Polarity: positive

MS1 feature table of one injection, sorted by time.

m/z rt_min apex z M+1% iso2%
158.085 2.76 2.4e1 - - -
246.154 2.77 4.6e1 - - -
405.156 2.77 2.6e1 - - -
259.049 2.78 5.8e1 - - -
308.100 2.78 5.7e1 - - -
322.217 2.78 3.9e1 - - -
177.059 2.78 1.4e1 - - -
213.156 2.78 1.0e1 - - -
260.166 2.79 5.4e1 - - -
322.222 2.79 3.7e1 - - -
288.203 2.80 1.4e1 - - -
141.966 2.81 6.0e1 - - -
158.005 2.81 1.2e1 - - -
155.075 2.84 1.6e1 - - -
103.042 2.84 1.2e1 - - -
138.064 2.84 1.2e1 - - -
159.032 2.85 4.7e1 - - -
526.029 2.85 3.2e1 - - -
189.127 2.87 4.9e1 - - -
132.105 2.87 3.0e1 - - -
102.095 2.88 2.8e1 - - -
130.970 2.88 2.8e1 - - -
111.023 2.88 1.4e1 - - -
158.968 2.90 4.2e1 - - -
179.137 2.90 1.5e1 - - -
360.220 2.91 3.4e1 - - -
213.164 2.91 1.3e1 - - -
155.007 2.93 2.6e1 - - -
135.105 2.93 4.2e1 - - -
168.070 2.93 2.9e1 - - -
116.077 2.93 1.2e1 - - -
130.973 2.94 2.5e1 - - -
114.968 2.95 1.2e1 - - -
235.062 2.97 3.3e1 - - -
102.093 2.99 2.2e1 - - -
239.152 3.02 2.1e1 - - -
146.061 3.02 1.8e1 - - -
468.168 3.02 1.3e1 - - -
468.179 3.06 1.9e1 - - -
916.228 3.08 3.2e1 - - -
